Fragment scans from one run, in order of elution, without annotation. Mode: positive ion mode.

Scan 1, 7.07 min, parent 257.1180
VERY STRONG [>50%]: 175.937,203.054,221.061,221.151,238.074,244.090,254.025 | STRONG [15-50%]: 129.088,164.923,188.993,205.066,225.029,226.039,240.087

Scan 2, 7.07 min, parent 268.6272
VERY STRONG [>50%]: 238.076 | STRONG [15-50%]: 160.034,172.000,185.004,191.989,192.036,208.061,235.017,239.044,244.090,246.112,248.110,254.065,257.115

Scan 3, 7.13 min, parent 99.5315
VERY STRONG [>50%]: 88.022,97.028 | MEDIUM [4-15%]: 79.019,87.998

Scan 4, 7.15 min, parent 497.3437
VERY STRONG [>50%]: 497.346 | MEDIUM [4-15%]: 479.390 | WEAK [<4%]: 134.095,165.114,205.913,221.086,267.134,308.844,319.921,335.827,359.787,374.813,443.819,495.788

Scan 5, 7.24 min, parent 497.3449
VERY STRONG [>50%]: 497.346 | MEDIUM [4-15%]: 283.263,495.346 | WEAK [<4%]: 149.140,193.023,193.113,194.912,233.073,305.191,375.332,377.887,401.860,474.169,479.350

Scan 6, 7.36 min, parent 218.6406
VERY STRONG [>50%]: 167.021,198.133 | STRONG [15-50%]: 131.001,135.116,135.132,149.014,150.011,153.009,163.146,197.188,200.938,207.188,217.101

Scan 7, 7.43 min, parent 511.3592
VERY STRONG [>50%]: 511.362 | MEDIUM [4-15%]: 245.933,253.072,262.931,264.048,301.266,318.922,395.979,446.043,447.850,498.999,507.506,507.982 | WEAK [<4%]: 321.377

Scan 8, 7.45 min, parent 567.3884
VERY STRONG [>50%]: 567.381 | STRONG [15-50%]: 476.778,559.827 | MEDIUM [4-15%]: 269.030,302.170,323.884,348.874,440.033,529.769,531.485,543.694,550.344,563.856,564.354

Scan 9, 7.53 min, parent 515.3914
VERY STRONG [>50%]: 515.392 | MEDIUM [4-15%]: 185.154,268.927,309.282,454.789,512.360 | WEAK [<4%]: 208.953,243.119,246.183,372.195,393.220,497.280,512.282,513.323

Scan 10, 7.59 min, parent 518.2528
VERY STRONG [>50%]: 149.024,283.263,515.397,516.345,516.395 | STRONG [15-50%]: 233.121,253.137,290.923,442.477,504.457,506.235,507.508,508.501,515.349

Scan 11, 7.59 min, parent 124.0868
VERY STRONG [>50%]: 124.085 | MEDIUM [4-15%]: 88.951,109.616

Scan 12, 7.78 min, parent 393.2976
VERY STRONG [>50%]: 393.295 | MEDIUM [4-15%]: 226.955,234.025,373.876

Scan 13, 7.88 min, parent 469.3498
VERY STRONG [>50%]: 469.349 | MEDIUM [4-15%]: 173.129,184.892,187.142,240.916,376.796,378.855,407.312,427.353,429.274,437.254,448.844,467.357,467.402

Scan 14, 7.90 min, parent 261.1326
VERY STRONG [>50%]: 261.130 | STRONG [15-50%]: 189.107 | MEDIUM [4-15%]: 243.919,259.111 | WEAK [<4%]: 220.900

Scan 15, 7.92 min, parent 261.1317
VERY STRONG [>50%]: 261.130 | MEDIUM [4-15%]: 182.086,205.921,238.917,243.091,256.922 | WEAK [<4%]: 156.888,184.882,209.194,241.932

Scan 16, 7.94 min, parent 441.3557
VERY STRONG [>50%]: 441.358 | MEDIUM [4-15%]: 80.948,233.196,300.894,397.294,398.217,413.838,439.004,439.327 | WEAK [<4%]: 301.876,306.887,334.140,361.845,394.851

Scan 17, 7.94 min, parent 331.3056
VERY STRONG [>50%]: 331.303 | STRONG [15-50%]: 286.918,292.837,294.912,313.267,313.290 | MEDIUM [4-15%]: 317.319

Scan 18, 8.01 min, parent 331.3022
VERY STRONG [>50%]: 331.297 | STRONG [15-50%]: 107.069,117.067,240.126,247.870,308.190 | MEDIUM [4-15%]: 76.064,254.877,289.131 | WEAK [<4%]: 298.092

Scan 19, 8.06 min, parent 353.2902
VERY STRONG [>50%]: 149.100,308.888,331.309,353.293 | STRONG [15-50%]: 158.018,199.094,222.948,310.913,332.302,351.293 | MEDIUM [4-15%]: 115.056

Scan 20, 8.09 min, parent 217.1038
VERY STRONG [>50%]: 217.104 | STRONG [15-50%]: 200.922 | MEDIUM [4-15%]: 175.966 | WEAK [<4%]: 109.250

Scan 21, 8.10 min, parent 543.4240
VERY STRONG [>50%]: 543.421 | MEDIUM [4-15%]: 83.046,235.134,275.123,541.382,541.448 | WEAK [<4%]: 446.848,455.937,460.805,476.843,497.217,518.247,525.440,525.467

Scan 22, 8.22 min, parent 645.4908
VERY STRONG [>50%]: 645.489 | STRONG [15-50%]: 643.440 | MEDIUM [4-15%]: 254.112,279.092,357.846,365.232,559.768,581.743,598.778,611.403,626.766,642.468,642.931,643.142

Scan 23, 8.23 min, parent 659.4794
VERY STRONG [>50%]: 559.385,560.385 | STRONG [15-50%]: 133.090,184.886,223.019,404.987,517.385,518.969,525.339,528.796,558.731,593.716,641.476,657.486

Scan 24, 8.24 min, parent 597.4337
VERY STRONG [>50%]: 597.434 | STRONG [15-50%]: 405.003,463.424,508.796 | MEDIUM [4-15%]: 117.089,371.254,386.832,536.724,550.744,559.744,567.440,569.774,578.703,587.903

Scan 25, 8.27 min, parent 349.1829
VERY STRONG [>50%]: 349.184 | MEDIUM [4-15%]: 326.875,331.298,332.338,347.166 | WEAK [<4%]: 331.261

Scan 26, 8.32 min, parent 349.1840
VERY STRONG [>50%]: 349.182 | STRONG [15-50%]: 174.973,179.105

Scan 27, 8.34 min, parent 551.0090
VERY STRONG [>50%]: 127.148,537.002,538.497 | STRONG [15-50%]: 117.960,325.163,333.275,341.929,361.842,414.287,468.749,515.955,527.142,527.995,528.036

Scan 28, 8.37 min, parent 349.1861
VERY STRONG [>50%]: 349.185 | MEDIUM [4-15%]: 208.055,239.083,279.163,284.803,290.096,291.204,303.888,333.882,347.193

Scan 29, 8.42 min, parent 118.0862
VERY STRONG [>50%]: 118.086 | MEDIUM [4-15%]: 82.647

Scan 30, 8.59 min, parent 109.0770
VERY STRONG [>50%]: 109.076 | STRONG [15-50%]: 108.082

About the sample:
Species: Homo sapiens
MS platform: maXis
Extract: ethanol-water 1:1
Clinical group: healthy
Material: facial skin swab
Method: C18 reverse phase, ESI positive, maXis
Dataset: Shiseido skin samples
